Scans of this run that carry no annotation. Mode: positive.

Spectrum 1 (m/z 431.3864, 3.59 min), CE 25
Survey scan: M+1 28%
90.9778	543
164.9212	290
226.9527	463
294.8800	999
303.1278	232
333.0226	198

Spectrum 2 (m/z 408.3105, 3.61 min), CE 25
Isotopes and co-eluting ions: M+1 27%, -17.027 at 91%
81.0193	791
90.9777	713
135.9041	208
195.1234	466
203.7886	203
220.9346	241
236.1618	316
250.1789	999
341.2883	231

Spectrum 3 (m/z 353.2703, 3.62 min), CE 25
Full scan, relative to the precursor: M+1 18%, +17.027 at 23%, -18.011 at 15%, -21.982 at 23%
81.0708	512
95.0870	326
109.1017	292
110.9187	197
121.1023	475
123.1179	303
135.1170	339
153.1282	277
217.0806	222
233.2279	241
261.2223	337
279.2323	425
306.9112	272
353.2750	999

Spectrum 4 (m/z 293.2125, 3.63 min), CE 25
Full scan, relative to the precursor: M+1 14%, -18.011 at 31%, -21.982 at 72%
81.0708	149
90.9777	180
95.0861	135
107.0867	89
109.1022	97
123.0814	102
135.0817	88
149.0966	89
173.1332	95
247.2069	175
257.1902	175
275.1676	119
275.2022	700
293.2113	999

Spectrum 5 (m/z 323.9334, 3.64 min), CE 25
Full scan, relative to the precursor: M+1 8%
104.7291	719
232.9284	999
244.7730	693

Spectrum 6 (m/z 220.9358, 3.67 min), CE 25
90.9776	999
95.0865	25
175.1131	23
203.1446	20

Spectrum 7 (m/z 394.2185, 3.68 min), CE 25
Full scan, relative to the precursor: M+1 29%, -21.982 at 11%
144.8662	269
195.1233	372
334.1607	464
335.1694	999
378.4483	186

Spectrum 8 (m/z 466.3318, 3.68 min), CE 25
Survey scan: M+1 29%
101.9225	104
161.1745	117
210.1864	275
211.1894	279
222.1828	114
265.2446	120
291.1839	117
294.3164	999
312.3269	686
392.2935	135
448.3199	450
466.3288	688

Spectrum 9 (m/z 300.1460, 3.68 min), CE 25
88.0500	18
89.0604	33
109.1018	24
133.0868	33
169.9866	65
192.2070	20
234.9620	22
283.1873	22
283.2248	27
300.1457	999

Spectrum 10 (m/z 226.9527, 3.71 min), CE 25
90.9776	999
95.0866	32
100.1128	37
121.1020	47
125.0968	82
158.9649	123
163.1127	40
167.0714	35
186.0591	58
189.1134	44
191.1075	67
204.0187	41
209.1175	33
210.1863	60

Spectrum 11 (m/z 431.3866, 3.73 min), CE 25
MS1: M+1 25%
90.9776	476
124.0583	200
158.9649	441
178.8135	238
226.9533	493
263.7884	195
294.8800	999

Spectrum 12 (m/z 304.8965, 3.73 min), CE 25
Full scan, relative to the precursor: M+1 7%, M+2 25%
87.6326	84
89.1296	90
90.9775	999
98.2448	70
106.9515	170
134.7733	78
231.5428	135

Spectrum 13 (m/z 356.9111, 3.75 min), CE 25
90.9775	555
95.0865	73
220.9357	999
237.9456	80
288.9238	368
311.2955	165

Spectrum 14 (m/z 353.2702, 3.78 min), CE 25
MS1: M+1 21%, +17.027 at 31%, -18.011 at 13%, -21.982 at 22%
81.0707	500
81.0893	202
91.0821	191
95.0865	405
109.1021	465
123.1176	296
134.0871	205
153.1278	259
164.9215	227
167.8662	204
181.1572	222
251.2375	222
279.2329	441
353.2744	999

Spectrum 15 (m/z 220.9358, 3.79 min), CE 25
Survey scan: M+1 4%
90.9775	999
161.1332	28
175.1114	23
203.1075	32
203.1794	22

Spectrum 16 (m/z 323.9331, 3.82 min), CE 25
111.1172	556
131.1425	597
229.8065	999
232.9299	863

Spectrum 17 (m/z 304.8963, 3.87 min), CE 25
90.9776	999
287.1656	131

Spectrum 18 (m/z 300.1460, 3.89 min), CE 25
133.0860	29
144.8707	29
169.9865	59
234.9620	26
265.1808	34
283.1162	22
283.1852	29
296.0678	20
300.1458	999

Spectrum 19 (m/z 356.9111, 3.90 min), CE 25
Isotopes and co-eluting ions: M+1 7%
81.0710	87
90.9775	755
99.9528	89
128.9961	81
153.0700	82
220.9354	999
288.9232	492
310.9024	101
311.2943	306
326.9639	87

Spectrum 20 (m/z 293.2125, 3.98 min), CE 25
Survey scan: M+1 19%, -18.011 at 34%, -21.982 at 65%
81.0711	144
90.9777	163
95.0866	163
123.0814	110
133.1022	110
135.0816	115
149.0981	100
159.1186	119
163.1124	106
229.1961	107
247.2074	274
257.1907	205
275.2019	839
293.2095	999

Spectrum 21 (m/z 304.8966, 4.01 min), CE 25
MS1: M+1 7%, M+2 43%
90.9775	999
106.9516	165
229.1293	139
230.8764	92
236.9077	116
287.1670	147

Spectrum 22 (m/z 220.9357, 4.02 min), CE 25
90.9775	999
161.0961	23
179.9037	28
203.1429	22
203.1810	22

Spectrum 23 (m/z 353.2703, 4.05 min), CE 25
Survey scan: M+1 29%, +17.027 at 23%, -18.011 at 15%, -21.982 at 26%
81.0707	341
90.9777	281
95.0865	392
99.9507	189
109.1017	479
121.1023	342
123.1179	188
135.1182	156
147.1171	176
233.2284	232
251.2375	185
261.2256	217
279.2325	260
353.2752	999

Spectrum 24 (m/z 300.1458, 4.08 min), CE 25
85.9597	23
88.8760	21
89.0604	31
133.0869	32
169.9862	68
226.7704	67
234.9625	36
258.9987	20
264.7258	23
300.1455	999

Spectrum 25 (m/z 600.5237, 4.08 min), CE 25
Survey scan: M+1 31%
89.0602	281
133.0861	492
142.9204	209
202.0638	203
208.2238	240
229.8128	314
313.2744	858
327.2542	908
355.2849	236
495.4443	282
532.2341	244
565.4867	999

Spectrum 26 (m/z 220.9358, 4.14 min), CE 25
90.9775	999
119.0861	29
147.0810	20
161.0965	20
175.1128	34
179.1065	23
179.9038	28
203.1811	25

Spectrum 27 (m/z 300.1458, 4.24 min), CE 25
133.0860	30
169.9861	55
216.9532	29
229.8048	39
234.9618	31
247.1326	22
265.1454	23
265.1810	56
283.1894	22
300.1456	999

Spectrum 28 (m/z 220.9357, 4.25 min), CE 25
90.9775	999
119.0863	21
161.1331	22
175.1130	26
179.9026	22
203.1074	36
203.1450	22
203.1808	20

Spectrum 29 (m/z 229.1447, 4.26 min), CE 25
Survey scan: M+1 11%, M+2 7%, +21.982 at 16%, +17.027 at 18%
81.0709	129
109.0656	121
109.1020	999
119.0865	82
123.0811	141
137.0604	220
147.1176	108
151.0760	125
155.1069	95
165.1279	77
169.0863	161
173.1179	442
187.0969	96
229.1434	702

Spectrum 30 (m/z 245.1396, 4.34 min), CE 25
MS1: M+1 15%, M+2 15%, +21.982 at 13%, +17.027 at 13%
81.0707	201
83.0862	270
93.0704	137
95.0864	158
97.1021	480
107.0862	154
111.0812	130
113.9643	200
125.0968	893
171.1025	153
189.1130	999
203.1279	181
227.1282	260
245.1377	960

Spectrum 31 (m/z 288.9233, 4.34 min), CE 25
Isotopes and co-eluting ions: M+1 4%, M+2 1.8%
90.9775	999
220.9354	536

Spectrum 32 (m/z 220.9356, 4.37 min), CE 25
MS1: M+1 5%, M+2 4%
90.9776	999
175.1495	22
203.1084	23

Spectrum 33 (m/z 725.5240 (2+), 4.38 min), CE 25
89.0604	999
117.0918	160
133.0863	659
221.1403	177
233.8502	144
278.8577	134
701.1969	147
734.0029	135
748.9547	173
792.6099	164

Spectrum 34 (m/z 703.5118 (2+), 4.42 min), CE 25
76.6260	148
87.6457	226
89.0609	999
110.9259	192
133.0863	985
177.1132	584
260.8590	186
356.0664	176
445.2371	186
917.8641	209
1285.4435	201

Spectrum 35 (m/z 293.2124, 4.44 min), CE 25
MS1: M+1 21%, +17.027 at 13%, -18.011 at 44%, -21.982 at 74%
81.0712	119
90.9776	110
93.0709	130
95.0865	143
107.0855	85
123.0820	84
135.1180	81
149.0969	116
228.9649	96
229.1964	86
247.2074	210
257.1914	171
275.2017	801
293.2106	999

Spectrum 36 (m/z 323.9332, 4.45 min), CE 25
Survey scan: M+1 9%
97.8466	361
98.2620	613
104.6462	413
128.8172	369
139.9371	371
203.6646	406
232.9296	999

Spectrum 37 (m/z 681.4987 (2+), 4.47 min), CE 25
80.7463	156
87.6479	165
89.0607	999
90.1429	146
97.1021	142
97.6121	141
98.2604	151
126.2125	189
133.0866	964
171.3333	150
177.1134	575
230.8566	253
301.5423	182
838.3636	155

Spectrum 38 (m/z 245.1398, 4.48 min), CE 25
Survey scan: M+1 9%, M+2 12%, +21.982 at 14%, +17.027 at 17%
83.0864	252
93.0706	136
97.1022	369
107.0864	146
111.0813	108
113.9644	120
119.0868	107
125.0970	835
131.9747	128
133.1017	130
143.0710	104
189.1131	999
227.1296	147
245.1371	855

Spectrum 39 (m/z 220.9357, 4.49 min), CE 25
90.9776	999
175.1127	42
203.1071	25
203.1794	23

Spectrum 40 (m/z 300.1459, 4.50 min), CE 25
89.0608	19
100.9011	21
109.1018	21
133.0868	33
169.9867	47
228.0109	46
234.9614	39
265.1803	35
265.2172	39
300.1459	999

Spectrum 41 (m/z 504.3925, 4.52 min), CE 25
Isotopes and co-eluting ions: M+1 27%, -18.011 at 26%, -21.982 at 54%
90.9776	263
175.1591	210
196.1441	197
213.1129	505
220.9370	189
229.0095	201
231.1228	378
268.8586	187
313.2750	847
341.2666	276
461.2668	543
469.3594	999

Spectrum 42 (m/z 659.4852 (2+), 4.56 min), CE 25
85.1024	136
89.0606	999
90.9771	149
102.0681	174
117.0916	186
131.8219	129
133.0867	835
163.3846	129
177.1127	398
192.5588	128
221.1405	159
301.5479	142
366.4056	128
937.9462	135

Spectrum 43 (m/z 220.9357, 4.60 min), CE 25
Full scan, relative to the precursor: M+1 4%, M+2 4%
90.9775	999
109.1022	25
161.1329	33
175.1129	40

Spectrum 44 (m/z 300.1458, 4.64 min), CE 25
75.0342	19
89.0606	50
133.0863	23
169.9869	43
216.9499	27
234.9629	23
265.1802	25
265.2144	23
300.1457	999

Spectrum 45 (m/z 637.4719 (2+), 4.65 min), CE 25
78.2281	180
89.0607	999
90.9402	180
98.2623	243
133.0866	973
177.1126	378
189.1002	201
229.9755	330
301.5392	241

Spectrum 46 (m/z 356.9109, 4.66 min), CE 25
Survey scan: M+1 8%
77.9097	57
90.0925	66
90.9775	619
128.0704	77
153.9524	68
180.8814	74
193.8134	58
202.7896	60
220.9353	999
288.9222	406
311.2945	209

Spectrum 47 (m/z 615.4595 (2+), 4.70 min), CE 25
78.6685	149
85.1019	182
87.0452	200
89.0607	999
118.1761	150
128.1793	135
133.0866	959
177.1135	465
199.4900	163
221.1398	224
249.7170	143
398.6306	139
1088.0673	185
1145.7800	185

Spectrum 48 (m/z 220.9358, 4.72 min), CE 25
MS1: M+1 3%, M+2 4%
90.9776	999

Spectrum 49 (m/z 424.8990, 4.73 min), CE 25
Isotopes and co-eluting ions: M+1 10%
89.0607	97
90.9775	475
133.0863	104
220.9353	999
239.1502	147
251.0776	71
288.9231	624
422.8284	84

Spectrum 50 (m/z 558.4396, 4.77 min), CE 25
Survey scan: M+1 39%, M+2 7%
201.1494	14
229.1508	16
230.0208	12
256.2643	355
286.2694	15
354.0819	12
558.4390	999

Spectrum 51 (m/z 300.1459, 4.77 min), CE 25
89.0607	22
111.0012	16
126.8718	18
169.9864	45
216.9512	33
231.9003	16
234.9611	25
265.1816	36
265.2186	19
283.1867	25
300.1457	999

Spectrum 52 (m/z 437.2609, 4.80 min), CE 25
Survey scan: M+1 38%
164.9215	230
173.8131	225
196.0202	188
197.2010	204
220.9359	312
228.7926	420
232.9080	332
288.9230	217
336.1746	264
337.1827	974
355.1931	999
363.0241	273

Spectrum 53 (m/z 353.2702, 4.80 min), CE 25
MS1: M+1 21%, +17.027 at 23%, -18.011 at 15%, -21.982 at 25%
80.9489	650
81.0710	774
90.9778	695
93.0707	504
95.0863	531
109.1023	761
121.1023	999
123.1180	503
135.1175	538
149.1340	470
183.1387	532
261.2210	504
279.2333	988
306.9121	742

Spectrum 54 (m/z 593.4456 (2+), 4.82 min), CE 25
77.0508	249
78.6537	214
82.7036	192
89.0604	999
97.1019	197
110.9168	203
133.0867	819
177.1133	508
229.9690	255
301.5571	249
389.3024	346
457.1831	418
525.1735	456
879.9602	237

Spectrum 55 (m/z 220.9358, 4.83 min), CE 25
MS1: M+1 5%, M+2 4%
90.9776	999

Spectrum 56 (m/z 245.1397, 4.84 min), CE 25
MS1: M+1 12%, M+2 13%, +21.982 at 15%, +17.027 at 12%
83.0863	295
97.1021	476
107.0864	221
109.1024	123
125.0968	830
131.9755	120
147.1174	114
157.0863	154
161.1330	125
163.1125	124
171.1027	129
189.1133	891
227.1279	114
245.1383	999

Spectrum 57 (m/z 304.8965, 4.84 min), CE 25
90.9776	999
106.9514	81
110.9184	92
164.9191	58
226.8936	66
236.9088	111
287.1655	67

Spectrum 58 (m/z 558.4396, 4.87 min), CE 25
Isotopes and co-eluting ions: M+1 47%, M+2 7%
81.0272	10
90.9776	17
173.8432	12
256.2645	408
558.4390	999

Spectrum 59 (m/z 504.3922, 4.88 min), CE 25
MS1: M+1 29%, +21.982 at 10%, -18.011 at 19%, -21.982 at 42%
90.1006	219
175.0969	222
197.1859	183
213.1128	728
231.1232	505
243.2995	201
282.9925	203
313.2750	909
461.2632	366
469.3562	999

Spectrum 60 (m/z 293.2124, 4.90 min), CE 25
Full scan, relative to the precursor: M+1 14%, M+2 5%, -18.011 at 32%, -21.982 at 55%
81.0707	173
90.9774	216
95.0862	96
107.0861	88
119.0862	88
121.1023	113
133.1026	111
149.0967	143
228.9726	88
239.1795	107
247.2065	182
257.1905	157
275.2020	774
293.2105	999

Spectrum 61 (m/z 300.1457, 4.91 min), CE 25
89.0606	21
133.0863	34
164.9209	21
169.9868	49
230.9433	21
234.9629	22
265.2176	27
283.2472	23
300.1457	999

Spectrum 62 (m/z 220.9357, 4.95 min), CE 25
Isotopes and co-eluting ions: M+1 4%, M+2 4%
90.9776	999
203.1076	22

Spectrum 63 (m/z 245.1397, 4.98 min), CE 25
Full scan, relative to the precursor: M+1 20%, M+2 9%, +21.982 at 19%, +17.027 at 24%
81.0707	126
83.0865	257
97.1020	386
107.0862	153
113.9647	150
125.0969	832
133.1019	132
153.0922	151
171.1025	164
175.1492	118
189.1132	733
203.1272	154
227.1278	241
245.1377	999

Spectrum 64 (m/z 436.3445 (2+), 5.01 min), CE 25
85.6659	329
104.5890	308
111.7466	280
126.2006	424
147.0000	323
149.0245	999
167.0354	549
301.5437	498
470.2316	355
775.0492	334

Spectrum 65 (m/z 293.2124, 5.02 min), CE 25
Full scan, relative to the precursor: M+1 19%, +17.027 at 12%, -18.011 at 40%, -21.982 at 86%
81.0708	202
90.9776	250
107.0864	120
135.0812	168
135.1178	131
149.0968	130
156.9494	129
164.9215	126
229.1966	132
247.2064	255
257.1914	188
275.1703	151
275.2017	950
293.2101	999

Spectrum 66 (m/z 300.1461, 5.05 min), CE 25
81.0707	30
89.0607	35
109.1019	24
169.9865	57
234.9622	34
265.1812	37
265.2161	33
283.1753	31
300.1457	999

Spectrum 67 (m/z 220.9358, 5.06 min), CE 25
90.9776	999
161.0966	27
179.9048	20
203.1803	20

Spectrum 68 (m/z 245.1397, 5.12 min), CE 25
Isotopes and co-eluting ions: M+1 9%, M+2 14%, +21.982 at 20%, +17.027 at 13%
81.0708	109
83.0863	194
95.0863	118
97.1018	331
107.0859	129
111.0812	136
125.0970	760
133.1018	110
147.1170	147
153.0911	102
161.1332	142
189.1129	853
227.1279	190
245.1382	999

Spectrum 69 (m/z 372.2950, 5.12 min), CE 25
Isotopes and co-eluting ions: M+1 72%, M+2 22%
81.0708	119
97.1022	72
109.1023	61
149.0082	41
268.3012	219
283.2467	60
326.2892	138
355.2698	98
372.2942	999

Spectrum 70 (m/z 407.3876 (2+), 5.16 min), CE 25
80.9770	11
90.9780	13
99.6929	12
101.7247	10
101.8427	18
121.2807	11
161.2316	12
165.6649	11
190.6033	11
359.2212	11
407.3874	999
431.1503	12
458.7654	12
535.2509	13

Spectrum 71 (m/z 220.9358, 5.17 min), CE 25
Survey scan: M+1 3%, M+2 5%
90.9776	999
109.1020	21
175.1128	24
203.1807	30

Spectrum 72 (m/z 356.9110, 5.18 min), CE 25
90.9777	622
95.0863	112
153.8368	64
220.9355	999
288.9231	431
311.2961	203

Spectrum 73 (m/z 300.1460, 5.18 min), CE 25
75.0340	20
89.0605	27
110.9216	28
133.0866	39
145.9956	19
169.9865	64
234.9618	35
247.1691	20
265.1781	20
300.1457	999

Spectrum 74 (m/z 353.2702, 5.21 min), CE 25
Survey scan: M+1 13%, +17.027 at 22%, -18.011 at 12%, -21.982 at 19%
79.0548	339
81.0708	771
90.9777	477
95.0864	660
109.1020	608
121.1020	731
127.1131	371
149.1340	339
153.1280	400
217.0833	428
227.1279	336
261.2238	711
279.2327	999
312.3273	463

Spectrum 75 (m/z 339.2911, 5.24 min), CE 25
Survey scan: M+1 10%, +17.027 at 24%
81.0708	188
95.0863	388
107.0859	223
121.1019	220
123.1174	157
133.1006	190
135.1180	166
279.2343	766
279.2628	194
339.2944	999

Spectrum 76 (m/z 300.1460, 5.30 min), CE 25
89.0603	38
105.0867	18
121.1010	24
133.0864	18
169.9862	53
229.1346	31
234.9616	42
246.2309	23
247.1695	19
255.2324	23
265.1816	24
265.2158	21
300.1456	999

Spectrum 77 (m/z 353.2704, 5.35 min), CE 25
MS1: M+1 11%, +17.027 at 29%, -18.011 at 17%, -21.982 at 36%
81.0706	547
90.9777	394
95.0863	573
109.1021	504
121.1018	486
123.1173	336
135.1179	545
149.1335	289
217.0820	320
233.2267	347
251.2374	337
257.8377	316
279.2323	503
353.2683	999

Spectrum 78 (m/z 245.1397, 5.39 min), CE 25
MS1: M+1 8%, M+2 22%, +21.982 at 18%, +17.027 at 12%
82.9665	98
83.0865	162
97.1024	437
107.0865	129
121.1024	139
125.0971	788
133.1021	127
161.1346	114
163.1492	92
171.1031	168
189.1129	919
203.1284	96
227.1837	180
245.1383	999

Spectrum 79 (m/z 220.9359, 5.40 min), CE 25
90.9776	999
203.1081	28

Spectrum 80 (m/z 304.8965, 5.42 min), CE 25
90.9776	999
106.9509	110
152.9341	57
164.9204	57
183.9672	48
194.9621	48
229.1943	87
236.9078	68
287.1643	60

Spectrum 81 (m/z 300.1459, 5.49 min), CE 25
89.0605	30
89.9159	18
95.0865	22
106.0657	19
133.0867	30
169.9864	59
234.9608	33
265.1807	28
265.2159	42
300.1456	999

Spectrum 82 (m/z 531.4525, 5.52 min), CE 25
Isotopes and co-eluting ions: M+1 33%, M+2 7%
194.1160	999

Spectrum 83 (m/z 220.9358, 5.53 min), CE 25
90.9776	999
133.1018	23
161.0976	22
203.1075	36

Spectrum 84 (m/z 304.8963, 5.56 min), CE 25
90.9776	999
96.9852	59
106.9513	140
230.8624	66
236.9104	62

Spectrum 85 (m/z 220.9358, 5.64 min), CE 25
90.9776	999
119.0867	25
121.1020	21
175.1124	20
203.1092	28

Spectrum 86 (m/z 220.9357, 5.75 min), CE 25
90.9776	999
137.0967	22
161.0968	22
161.1336	20
175.1124	21
203.1435	24

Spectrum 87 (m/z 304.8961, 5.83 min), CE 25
84.0147	42
90.9776	999
106.9516	72
149.8181	42
194.8536	47
236.9090	105

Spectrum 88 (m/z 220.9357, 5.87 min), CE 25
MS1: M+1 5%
90.9776	999
203.1076	27
203.1807	21

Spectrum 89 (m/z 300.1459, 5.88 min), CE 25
89.0608	42
95.0861	26
133.0868	25
169.9864	67
216.9499	23
234.9633	25
247.1654	18
265.1808	27
265.2165	22
300.1458	999

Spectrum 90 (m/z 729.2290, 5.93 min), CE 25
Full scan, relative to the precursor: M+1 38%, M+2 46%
89.0605	999
94.0954	636
188.1066	576
256.0316	729
705.8376	704

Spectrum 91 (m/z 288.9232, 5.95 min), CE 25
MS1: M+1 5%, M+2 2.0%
90.9776	999
220.9108	20
220.9355	549

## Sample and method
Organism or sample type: Mus musculus
MS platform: Thermo Q Exactive Plus Orbitrap
Run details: time: 16 weeks; method: positive mode, reversed phase C18; treatment: high-fat diet; genotype: wild type; material: liver; chromatography: Reversed phase; ACQUITY UPLC CSH C18 (100 x 2.1mm,1.7um)
Data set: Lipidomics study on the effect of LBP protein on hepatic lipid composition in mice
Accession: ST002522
